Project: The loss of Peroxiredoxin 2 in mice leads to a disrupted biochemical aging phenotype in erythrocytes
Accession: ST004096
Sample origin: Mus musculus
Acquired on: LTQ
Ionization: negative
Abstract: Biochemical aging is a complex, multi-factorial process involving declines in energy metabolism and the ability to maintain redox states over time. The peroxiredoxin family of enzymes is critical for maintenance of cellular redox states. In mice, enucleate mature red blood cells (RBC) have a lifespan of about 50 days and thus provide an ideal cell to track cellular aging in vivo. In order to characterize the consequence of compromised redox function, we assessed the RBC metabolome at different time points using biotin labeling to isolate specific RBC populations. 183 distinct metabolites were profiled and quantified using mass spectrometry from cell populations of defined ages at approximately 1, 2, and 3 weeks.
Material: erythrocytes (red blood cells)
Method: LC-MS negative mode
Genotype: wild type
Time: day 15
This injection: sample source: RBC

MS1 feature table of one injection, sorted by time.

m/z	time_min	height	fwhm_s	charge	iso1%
309.3	5.99	8.7e3	4	-	-
421.2	5.99	7.3e3	6	-	-
176.2	5.99	6.9e3	6	-	-
868.3	5.99	6.9e3	5	1	56
810.2	5.99	6.5e3	7	-	-
689.3	5.99	6.0e3	6	-	-
224.2	5.99	4.9e3	23	-	-
360.4	5.99	4.5e3	5	-	-
430.7	5.99	4.5e3	6	-	-
584.5	5.99	3.5e3	7	-	-
747.7	5.99	3.2e3	2	-	-
395.4	6.00	9.9e3	6	-	-
302.4	6.00	6.9e3	11	-	-
749.5	6.00	5.8e3	5	-	-
156.2	6.00	5.2e3	5	-	-
633.6	6.00	5.1e3	5	-	-
371.3	6.00	5.1e3	2	-	-
653.9	6.00	4.5e3	4	-	-
606.6	6.00	3.9e3	4	-	-
678.6	6.00	3.6e3	3	-	-
387.5	6.00	3.3e3	5	-	-
500.0	6.00	1.1e4	2	1	34
554.7	6.00	1.0e4	2	-	-
507.4	6.00	7.0e3	4	-	-
394.4	6.00	5.9e3	9	-	-
424.7	6.00	4.7e3	2	-	-
693.7	6.00	4.4e3	7	-	-
433.4	6.00	3.9e3	13	-	-
824.5	6.00	3.1e3	2	-	-
778.2	6.01	7.8e3	5	-	-
569.3	6.01	7.3e3	2	-	-
540.2	6.01	6.5e3	4	-	-
819.7	6.01	5.6e3	3	-	-
702.6	6.01	4.9e3	2	-	-
387.2	6.01	4.9e3	3	-	-
426.5	6.01	4.7e3	2	-	-
306.4	6.01	3.7e3	12	-	-
608.3	6.01	2.8e3	5	-	-
866.2	6.02	1.3e4	9	-	-
356.8	6.02	8.9e3	6	-	-
